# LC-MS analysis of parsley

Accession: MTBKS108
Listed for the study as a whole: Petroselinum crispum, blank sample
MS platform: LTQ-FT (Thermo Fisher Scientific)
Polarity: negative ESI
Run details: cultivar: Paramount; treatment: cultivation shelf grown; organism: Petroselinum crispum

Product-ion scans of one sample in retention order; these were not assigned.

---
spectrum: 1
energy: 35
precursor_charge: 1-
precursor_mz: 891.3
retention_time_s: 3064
peak_list:
  695.3: 999
  873.2: 275
  843.1: 155
  515.2: 96
  533.2: 67
  846.3: 59
  485.1: 47
  545.4: 33
  339.3: 31
  327.2: 31
  455.2: 29
  337.2: 26
  371.2: 26
  413.2: 24

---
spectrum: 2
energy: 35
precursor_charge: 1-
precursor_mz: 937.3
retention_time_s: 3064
peak_list:
  920.8: 999
  538.3: 889
  921.4: 858
  834.4: 628
  763.5: 582
  743.3: 508
  666.5: 503
  895.3: 464
  539.2: 433
  591.3: 430
  741.7: 366
  753.1: 326
  711.0: 315
  894.6: 307
  575.1: 301
  391.4: 293
  810.6: 255
  296.3: 241
  639.4: 240
  607.1: 217
  504.2: 199
  823.3: 176
  819.6: 173
  669.4: 167
  709.3: 162
  636.5: 152
  922.1: 148
  775.0: 148

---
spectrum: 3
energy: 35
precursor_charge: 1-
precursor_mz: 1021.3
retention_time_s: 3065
peak_list:
  985.3: 999
  925.3: 680
  695.6: 500
  861.5: 482
  683.3: 474
  556.3: 449
  910.9: 377
  517.5: 317
  943.7: 226
  1003.5: 136

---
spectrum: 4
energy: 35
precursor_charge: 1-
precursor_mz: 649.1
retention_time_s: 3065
peak_list:
  631.5: 999
  325.4: 470
  473.5: 422
  570.4: 362
  449.9: 358
  630.2: 313
  503.3: 224
  471.8: 222
  627.6: 210
  476.7: 205
  634.0: 205
  605.1: 198
  255.1: 163
  632.4: 155
  589.4: 135
  606.5: 119
  604.4: 115
  594.5: 114
  618.9: 112
  586.5: 109
  319.0: 72

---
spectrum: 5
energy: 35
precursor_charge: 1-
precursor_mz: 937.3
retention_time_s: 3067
peak_list:
  919.3: 999
  893.3: 723
  741.4: 699
  907.5: 499
  906.2: 485
  918.4: 428
  547.3: 428
  849.4: 328
  453.3: 269
  892.3: 235
  740.3: 227
  413.2: 178
  509.5: 174
  789.3: 169
  417.2: 155
  917.5: 148
  891.4: 144
  825.0: 137
  745.6: 133
  743.3: 129
  709.7: 126
  785.4: 126
  311.1: 125
  527.4: 124
  767.6: 122
  695.0: 118
  875.3: 110
  405.6: 108

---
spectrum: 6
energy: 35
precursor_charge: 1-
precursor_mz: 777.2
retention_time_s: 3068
peak_list:
  733.3: 999
  705.5: 89
  732.4: 61

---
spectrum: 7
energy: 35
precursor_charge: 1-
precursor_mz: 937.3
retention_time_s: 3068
peak_list:
  921.2: 999
  895.0: 918
  743.3: 508
  821.4: 400
  752.1: 381
  538.3: 288
  907.6: 287
  895.7: 267
  318.2: 249
  903.2: 215
  810.2: 200
  909.9: 192
  539.3: 187
  300.0: 182
  335.7: 182
  839.5: 181
  777.5: 178
  797.6: 174
  713.3: 168
  815.5: 141
  809.3: 135
  833.6: 120
  547.3: 113
  853.3: 112
  577.4: 99
  709.6: 97
  875.0: 95
  861.4: 94

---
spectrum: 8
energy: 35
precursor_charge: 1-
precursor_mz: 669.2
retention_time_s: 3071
peak_list:
  311.1: 999
  339.2: 250
  327.2: 177
  639.4: 173
  651.3: 153
  309.1: 121
  325.1: 115
  313.2: 92
  295.2: 73
  324.2: 69
  621.4: 64
  609.4: 58
  280.2: 30
  296.2: 24
  654.1: 24
  294.4: 22

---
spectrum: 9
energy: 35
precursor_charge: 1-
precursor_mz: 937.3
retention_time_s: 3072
peak_list:
  919.3: 999
  907.2: 539
  741.4: 441
  761.2: 348
  740.1: 329
  751.6: 168
  889.4: 155
  893.5: 146
  918.6: 140
  856.9: 136
  549.1: 131
  565.4: 129
  727.2: 126
  701.5: 124
  547.6: 123
  714.6: 112
  775.4: 111
  629.5: 103
  790.4: 101
  789.6: 95
  795.7: 91
  711.2: 91
  342.9: 90
  546.9: 89
  877.5: 89
  432.4: 82
  890.9: 81
  821.4: 73

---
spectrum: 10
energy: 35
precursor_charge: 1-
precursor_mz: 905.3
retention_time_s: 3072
peak_list:
  875.3: 999
  517.3: 93
  887.3: 59
  547.3: 56
  709.3: 26

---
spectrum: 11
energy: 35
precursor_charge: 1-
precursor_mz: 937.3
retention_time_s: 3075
peak_list:
  741.2: 999
  919.4: 404
  740.2: 249
  893.7: 243
  893.1: 188
  535.3: 173
  739.4: 173
  907.4: 161
  761.3: 159
  892.2: 150
  547.3: 137
  795.2: 123
  341.3: 104
  271.3: 99
  889.6: 98
  905.5: 97
  760.5: 95
  775.5: 90
  918.8: 87
  807.2: 82
  711.8: 80
  648.4: 76
  787.2: 66
  337.1: 56
  699.0: 55
  353.2: 52
  385.3: 50
  731.4: 48

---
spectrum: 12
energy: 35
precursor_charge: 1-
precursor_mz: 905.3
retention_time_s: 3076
peak_list:
  875.4: 999
  517.2: 86
  887.4: 57
  547.2: 45
  709.4: 34

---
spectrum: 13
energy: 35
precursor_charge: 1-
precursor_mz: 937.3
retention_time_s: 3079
peak_list:
  742.4: 999
  548.3: 521
  894.3: 404
  796.3: 332
  538.5: 282
  741.1: 267
  566.3: 233
  920.0: 228
  920.6: 208
  890.5: 206
  908.4: 170
  492.2: 113
  756.7: 98
  863.9: 96
  631.3: 95
  565.2: 89
  337.4: 87
  687.5: 78
  415.3: 75
  562.4: 69
  711.3: 67
  388.1: 60
  820.7: 47
  271.3: 43
  705.6: 43
  761.2: 37
  682.1: 37
  792.3: 37

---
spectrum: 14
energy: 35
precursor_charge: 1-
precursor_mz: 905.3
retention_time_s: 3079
peak_list:
  875.3: 999
  517.3: 92
  887.3: 57
  547.2: 55
  709.4: 35

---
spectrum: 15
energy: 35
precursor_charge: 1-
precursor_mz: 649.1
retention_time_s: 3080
peak_list:
  604.4: 999
  631.4: 625
  473.5: 445
  589.3: 389
  570.5: 389
  588.6: 340
  605.6: 280
  472.5: 278
  488.7: 265
  386.2: 237
  329.2: 223
  574.7: 212
  596.8: 204
  597.7: 182
  606.5: 182
  411.6: 179
  559.7: 169
  459.2: 152
  414.9: 152
  519.4: 140
  470.2: 137
  526.1: 129
  627.3: 128
  240.9: 124
  614.4: 108
  359.6: 101
  518.6: 93
  372.1: 90

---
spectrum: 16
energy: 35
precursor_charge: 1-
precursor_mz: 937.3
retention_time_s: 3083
peak_list:
  742.3: 999
  920.4: 559
  741.2: 379
  548.4: 200
  890.5: 173
  894.4: 161
  565.3: 158
  796.3: 117
  566.4: 108
  908.3: 96
  712.5: 88
  820.7: 79
  547.5: 74
  808.3: 65
  538.0: 59
  854.7: 59
  795.3: 52
  415.5: 52
  416.4: 50
  271.1: 42
  902.3: 42
  792.1: 37
  814.6: 35
  679.4: 33
  815.3: 31
  617.4: 31
  707.5: 28
  538.8: 28

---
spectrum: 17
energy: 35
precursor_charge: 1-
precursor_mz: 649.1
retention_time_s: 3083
peak_list:
  473.6: 999
  472.8: 665
  605.3: 659
  604.4: 515
  607.3: 431
  631.6: 430
  272.0: 429
  516.7: 384
  589.2: 214
  569.5: 209
  508.7: 205
  439.9: 188
  323.2: 169
  465.4: 168
  479.4: 149
  474.3: 129
  341.4: 128
  436.3: 118
  546.6: 115
  286.9: 112
  444.3: 110
  520.2: 110
  606.3: 108
  254.1: 106
  449.5: 101
  621.2: 100
  454.6: 93
  586.6: 84

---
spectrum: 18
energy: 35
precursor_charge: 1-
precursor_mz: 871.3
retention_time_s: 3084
peak_list:
  564.3: 999
  306.2: 850
  597.3: 489
  742.4: 485
  272.2: 471
  741.4: 460
  853.4: 428
  852.4: 365
  598.3: 340
  563.5: 173
  565.3: 157
  254.1: 136
  291.3: 133
  596.3: 125
  740.2: 92
  826.4: 88
  808.6: 53
  827.3: 47
  304.2: 42
  562.2: 41
  307.2: 40
  724.5: 38
  503.4: 30
  566.2: 29
  308.2: 28
  546.3: 28
  726.4: 27
  428.3: 24

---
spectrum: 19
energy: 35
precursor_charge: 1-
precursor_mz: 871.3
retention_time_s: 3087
peak_list:
  564.3: 999
  306.1: 620
  742.3: 399
  272.2: 378
  598.3: 350
  853.3: 311
  597.3: 304
  852.4: 289
  741.4: 232
  563.5: 156
  254.1: 132
  826.4: 128
  596.2: 121
  565.4: 118
  291.2: 105
  562.5: 61
  740.5: 55
  724.4: 42
  827.4: 39
  579.3: 37
  288.2: 36
  808.3: 35
  546.2: 32
  255.0: 31
  304.3: 29
  851.8: 28
  723.5: 28
  566.4: 28

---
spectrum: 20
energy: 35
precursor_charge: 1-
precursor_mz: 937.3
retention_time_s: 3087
peak_list:
  742.3: 999
  741.2: 581
  920.3: 210
  547.3: 161
  894.4: 146
  890.3: 91
  415.2: 85
  565.3: 80
  796.2: 79
  548.1: 59
  902.4: 53
  740.3: 51
  566.2: 48
  889.4: 40
  271.2: 38
  795.3: 35
  486.8: 31
  916.0: 29
  919.3: 28
  433.2: 26
  875.7: 26
  886.7: 25
  892.4: 24
  850.4: 23
  467.2: 23
  529.2: 23
  632.2: 21
  712.6: 20

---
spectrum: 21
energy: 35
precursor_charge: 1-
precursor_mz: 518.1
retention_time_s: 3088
peak_list:
  373.2: 999
  474.1: 881
  440.2: 566
  397.1: 461
  359.2: 320
  414.3: 147
  371.1: 138
  490.2: 113
  484.2: 65
  412.2: 49

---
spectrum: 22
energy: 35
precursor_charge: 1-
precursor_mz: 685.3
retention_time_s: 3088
peak_list:
  564.3: 999
  653.4: 824
  272.2: 352
  641.4: 223
  254.2: 203
  311.1: 198
  667.3: 177
  556.3: 161
  306.1: 155
  354.3: 124
  523.5: 101
  291.1: 97
  297.2: 96
  546.4: 94
  623.5: 93
  640.6: 68
  312.2: 61
  353.2: 56
  435.1: 55
  355.3: 53
  329.3: 52
  666.7: 46
  373.4: 43
  342.2: 35
  341.2: 35
  598.4: 34
  313.2: 30
  288.2: 29

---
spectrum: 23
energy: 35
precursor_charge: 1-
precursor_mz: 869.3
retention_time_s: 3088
peak_list:
  596.4: 999
  740.3: 676
  851.5: 622
  564.4: 387
  825.4: 317
  562.3: 301
  306.2: 287
  272.1: 265
  850.5: 169
  595.5: 158
  739.5: 110
  824.3: 97
  561.4: 80
  546.2: 65
  560.4: 64
  578.3: 61
  722.2: 47
  833.1: 45
  254.2: 44
  420.1: 42
  544.2: 41
  311.3: 40
  452.4: 39
  304.1: 38
  518.4: 34
  565.5: 34
  594.2: 34
  534.3: 34

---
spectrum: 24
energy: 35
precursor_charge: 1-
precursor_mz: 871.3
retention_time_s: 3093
peak_list:
  564.3: 999
  306.1: 700
  742.3: 481
  598.4: 444
  826.3: 422
  272.2: 369
  741.3: 358
  853.3: 357
  852.4: 330
  597.3: 315
  254.1: 181
  596.2: 171
  291.2: 153
  827.4: 139
  563.5: 111
  565.4: 105
  562.3: 92
  808.5: 63
  740.2: 61
  307.0: 56
  546.4: 54
  304.1: 51
  724.4: 51
  566.5: 42
  580.3: 38
  809.5: 35
  288.0: 34
  520.2: 32

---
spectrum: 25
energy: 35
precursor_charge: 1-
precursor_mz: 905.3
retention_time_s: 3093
peak_list:
  875.4: 999
  876.4: 634
  517.2: 77
  887.4: 58
  547.3: 51
  888.3: 40
  518.3: 37
  709.2: 28
  857.4: 22
  548.3: 21

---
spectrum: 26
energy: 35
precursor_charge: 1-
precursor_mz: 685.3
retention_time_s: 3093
peak_list:
  653.3: 999
  564.2: 769
  523.5: 364
  272.1: 321
  311.2: 173
  667.4: 157
  254.2: 156
  306.2: 150
  354.2: 120
  353.4: 120
  341.2: 114
  641.4: 100
  522.4: 92
  623.4: 88
  640.4: 87
  291.2: 67
  373.3: 62
  342.2: 61
  297.2: 60
  329.2: 60
  343.4: 56
  556.2: 53
  666.6: 53
  312.2: 52
  535.3: 49
  310.5: 43
  355.3: 41
  611.2: 41

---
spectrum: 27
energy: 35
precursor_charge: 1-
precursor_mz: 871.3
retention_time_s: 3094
peak_list:
  564.3: 999
  306.1: 574
  742.3: 541
  598.3: 377
  272.1: 365
  853.3: 295
  565.3: 193
  254.2: 165
  291.3: 157
  854.2: 128
  743.4: 100
  288.2: 94
  599.4: 90
  307.2: 87
  827.2: 75
  724.4: 56
  546.3: 46
  597.4: 42
  304.2: 37
  666.2: 37
  292.2: 35
  273.1: 34
  580.3: 30
  596.4: 27
  725.5: 26
  835.2: 26
  562.4: 20
  581.5: 20

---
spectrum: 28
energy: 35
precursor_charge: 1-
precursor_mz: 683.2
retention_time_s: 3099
peak_list:
  353.2: 999
  311.2: 643
  639.3: 485
  341.2: 408
  665.4: 220
  338.1: 219
  609.3: 134
  309.3: 95
  339.2: 92
  297.1: 89
  323.2: 72
  294.1: 70
  327.2: 69
  322.1: 56
  279.1: 52
  653.3: 51
  267.0: 36
  357.1: 25
  283.2: 23
  282.1: 23
  321.2: 20

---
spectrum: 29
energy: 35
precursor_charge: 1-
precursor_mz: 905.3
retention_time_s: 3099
peak_list:
  875.4: 999
  876.4: 431
  517.2: 99
  887.4: 66
  547.3: 59
  888.3: 29
  518.2: 24

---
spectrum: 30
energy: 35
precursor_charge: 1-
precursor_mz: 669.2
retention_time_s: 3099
peak_list:
  311.1: 999
  339.2: 321
  327.2: 196
  651.3: 175
  639.3: 152
  325.1: 118
  324.2: 90
  313.2: 88
  295.2: 84
  609.4: 69
  309.2: 69
  621.4: 52
  280.1: 44
  606.4: 29
  357.3: 27
  296.2: 26
  343.1: 24
  654.4: 22

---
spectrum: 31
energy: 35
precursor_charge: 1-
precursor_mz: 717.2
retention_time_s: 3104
peak_list:
  545.2: 999
  563.2: 896
  269.1: 349
  699.3: 86
  447.3: 64
  673.4: 48

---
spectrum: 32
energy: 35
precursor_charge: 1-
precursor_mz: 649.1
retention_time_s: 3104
peak_list:
  589.3: 999
  588.3: 469
  473.4: 363
  604.6: 356
  607.3: 319
  631.5: 314
  630.5: 275
  606.4: 223
  603.4: 200
  605.4: 181
  472.7: 114
  376.3: 75
  569.3: 74
  587.6: 71
  476.1: 68
  617.1: 65
  272.1: 65
  555.3: 54
  433.3: 50
  311.2: 49
  331.6: 48
  253.1: 47
  254.1: 43
  483.0: 40
  445.5: 37
  271.0: 31
  440.5: 29
  335.8: 27

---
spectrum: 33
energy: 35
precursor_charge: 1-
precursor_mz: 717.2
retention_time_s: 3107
peak_list:
  545.2: 999
  563.3: 942
  269.1: 272
  447.3: 64
  699.4: 64
  673.3: 49
  431.1: 29

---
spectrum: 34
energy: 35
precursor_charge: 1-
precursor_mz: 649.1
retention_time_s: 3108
peak_list:
  588.4: 999
  589.4: 759
  605.4: 446
  606.3: 360
  473.4: 338
  607.3: 322
  604.5: 259
  603.3: 248
  630.6: 196
  313.3: 195
  587.3: 162
  586.4: 160
  272.0: 146
  631.5: 132
  358.6: 89
  472.3: 85
  487.3: 80
  501.9: 78
  270.2: 67
  521.0: 60
  463.2: 46
  376.1: 45
  259.3: 38
  581.3: 37
  559.2: 33
  323.5: 31
  570.9: 31
  565.2: 30

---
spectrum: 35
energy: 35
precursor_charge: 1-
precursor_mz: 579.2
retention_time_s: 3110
peak_list:
  535.3: 999
  375.2: 309
  533.3: 170
  403.3: 126
  383.2: 121
  507.2: 90
  561.3: 87
  493.5: 77
  255.1: 72
  329.5: 70
  387.1: 68
  518.4: 54
  254.2: 52
  552.7: 52
  557.9: 48
  503.4: 46
  306.1: 46
  355.0: 42
  374.4: 39
  287.5: 37
  519.2: 32
  543.6: 31
  336.3: 31
  511.1: 29
  495.7: 29
  479.3: 29
  569.9: 28
  472.9: 27

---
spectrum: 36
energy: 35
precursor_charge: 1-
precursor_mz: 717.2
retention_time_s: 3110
peak_list:
  545.2: 999
  563.3: 971
  269.1: 293
  699.4: 69
  447.3: 61
  673.3: 57

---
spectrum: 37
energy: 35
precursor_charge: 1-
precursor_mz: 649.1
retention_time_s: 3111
peak_list:
  588.3: 999
  589.3: 899
  603.4: 657
  473.4: 645
  605.4: 627
  313.1: 572
  604.5: 471
  607.3: 468
  631.5: 461
  606.3: 402
  272.1: 253
  563.2: 227
  617.8: 203
  355.2: 134
  486.8: 123
  570.4: 118
  586.6: 115
  630.4: 112
  549.2: 95
  297.3: 88
  502.3: 87
  416.2: 85
  628.4: 82
  455.2: 81
  601.3: 79
  626.1: 78
  587.4: 64
  454.3: 57

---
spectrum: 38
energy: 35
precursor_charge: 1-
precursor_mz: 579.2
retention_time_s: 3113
peak_list:
  535.3: 999
  533.5: 312
  373.2: 35

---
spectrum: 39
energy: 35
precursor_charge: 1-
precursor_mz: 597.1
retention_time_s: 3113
peak_list:
  553.1: 999
  511.2: 548
  579.2: 46
  283.2: 40

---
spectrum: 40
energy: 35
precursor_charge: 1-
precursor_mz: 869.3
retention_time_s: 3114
peak_list:
  825.3: 999
  596.4: 664
  851.4: 491
  740.3: 481
  306.1: 372
  564.3: 156
  562.4: 147
  272.2: 121
  561.7: 88
  807.4: 69
  850.2: 65
  739.7: 61
  722.3: 50
  304.2: 48
  254.2: 44
  725.4: 40
  323.2: 39
  707.3: 37
  556.2: 36
  773.6: 33
  578.2: 31
  833.3: 31
  288.3: 29
  750.3: 29
  791.6: 26
  696.3: 25
  286.2: 21
  794.3: 21

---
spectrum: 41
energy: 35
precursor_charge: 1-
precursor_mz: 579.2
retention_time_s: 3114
peak_list:
  536.3: 999
  374.1: 137
  533.5: 103
  518.2: 96
  490.3: 71
  570.8: 62
  404.3: 61
  394.4: 61
  562.3: 56
  272.1: 54
  289.4: 51
  342.1: 51
  519.9: 50
  373.0: 46
  498.9: 46
  285.1: 46
  206.2: 44
  534.4: 43
  451.2: 41
  485.0: 40
  347.3: 38
  563.5: 30
  223.2: 29
  494.4: 27
  565.2: 25
  553.5: 25
  517.5: 24
  253.2: 22

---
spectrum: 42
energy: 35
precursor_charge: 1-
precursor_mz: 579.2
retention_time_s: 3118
peak_list:
  535.3: 999
  533.4: 129

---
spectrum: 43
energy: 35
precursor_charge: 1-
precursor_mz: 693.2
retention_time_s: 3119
peak_list:
  648.3: 999
  649.3: 310
  675.5: 301
  604.5: 200
  630.9: 195
  674.6: 162
  306.2: 162
  549.4: 133
  254.2: 86
  420.3: 80
  539.3: 74
  494.6: 72
  376.3: 70
  586.1: 67
  342.4: 60
  563.7: 58
  272.2: 53
  661.6: 50
  670.7: 50
  525.4: 49
  570.4: 48
  502.3: 47
  438.4: 45
  386.1: 45
  517.3: 45
  405.4: 45
  605.4: 43
  461.4: 43

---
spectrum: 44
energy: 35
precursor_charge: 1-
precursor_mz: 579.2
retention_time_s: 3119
peak_list:
  536.3: 999
  533.4: 147
  373.0: 125
  506.9: 124
  535.6: 107
  362.3: 104
  562.3: 93
  417.6: 69
  291.4: 67
  255.2: 63
  323.3: 58
  465.6: 57
  532.0: 55
  330.3: 53
  360.5: 49
  428.2: 42
  559.5: 39
  306.0: 39
  416.1: 37
  212.1: 37
  499.6: 35
  375.3: 34
  534.7: 33
  508.4: 32
  374.4: 29
  560.5: 29
  383.3: 28
  505.4: 28

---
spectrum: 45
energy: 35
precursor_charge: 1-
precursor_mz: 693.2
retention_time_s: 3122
peak_list:
  649.3: 999
  675.3: 322
  648.4: 276
  604.4: 176
  657.4: 127
  465.2: 120
  643.5: 99
  410.1: 81
  629.0: 79
  563.2: 77
  564.5: 74
  210.3: 70
  376.5: 66
  662.4: 65
  254.3: 65
  304.3: 62
  603.2: 58
  630.8: 57
  663.4: 56
  642.6: 53
  572.4: 49
  631.5: 48
  558.8: 46
  399.4: 44
  659.5: 42
  495.3: 38
  306.1: 38
  521.6: 37

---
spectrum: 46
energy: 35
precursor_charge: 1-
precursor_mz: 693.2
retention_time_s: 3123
peak_list:
  676.4: 999
  677.5: 656
  272.1: 280
  548.3: 272
  254.2: 238
  649.4: 218
  565.3: 204
  650.4: 142
  675.3: 98
  671.9: 93
  632.6: 71
  517.6: 69
  657.6: 67
  579.5: 67
  578.3: 61
  536.2: 58
  451.4: 53
  658.4: 52
  532.7: 50
  547.1: 46
  605.5: 45
  633.4: 36
  549.3: 35
  609.8: 35
  399.4: 34
  344.1: 34
  306.4: 33
  572.3: 32

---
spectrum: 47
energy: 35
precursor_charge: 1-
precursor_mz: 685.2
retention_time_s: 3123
peak_list:
  653.3: 999
  523.6: 119
  311.1: 111
  297.2: 108
  667.3: 89
  522.9: 86
  373.3: 78
  329.2: 58
  341.3: 37
  535.3: 24
  623.2: 21
  564.3: 20

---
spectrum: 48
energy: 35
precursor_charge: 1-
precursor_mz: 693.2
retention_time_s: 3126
peak_list:
  649.3: 999
  648.1: 140
  675.5: 114
  633.5: 76
  272.1: 50
  674.5: 49
  563.8: 44
  605.6: 43
  607.5: 42
  545.5: 39
  419.3: 36
  465.2: 36
  663.1: 35
  338.9: 34
  598.6: 33
  677.5: 33
  291.1: 32
  632.3: 32
  570.8: 30
  549.5: 29
  604.4: 28
  515.2: 27
  447.9: 25
  621.1: 23
  497.5: 23
  379.3: 22
  671.2: 21

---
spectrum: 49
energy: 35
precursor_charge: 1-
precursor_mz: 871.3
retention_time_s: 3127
peak_list:
  564.4: 999
  306.1: 353
  853.4: 197
  742.5: 189
  598.2: 178
  272.2: 122
  741.9: 99
  826.3: 82
  852.8: 54
  546.3: 47
  254.1: 45
  827.3: 37
  435.2: 22
  597.6: 20

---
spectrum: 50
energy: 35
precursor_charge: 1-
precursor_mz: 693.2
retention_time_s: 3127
peak_list:
  676.3: 999
  650.2: 779
  565.5: 470
  677.5: 462
  548.3: 363
  578.4: 340
  272.2: 285
  675.4: 250
  579.5: 236
  632.3: 217
  306.4: 139
  254.1: 133
  633.5: 100
  649.0: 92
  418.0: 88
  466.5: 88
  338.2: 80
  604.0: 73
  605.3: 69
  564.3: 68
  588.3: 67
  377.3: 60
  271.1: 60
  424.3: 57
  521.4: 52
  465.4: 52
  625.3: 51
  620.3: 48

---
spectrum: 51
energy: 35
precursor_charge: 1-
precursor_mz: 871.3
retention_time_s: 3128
peak_list:
  564.3: 999
  306.1: 310
  742.3: 279
  853.3: 197
  565.3: 177
  598.2: 170
  272.2: 99
  854.3: 60
  254.1: 55
  743.4: 53
  307.3: 30
  599.2: 29
  546.4: 27
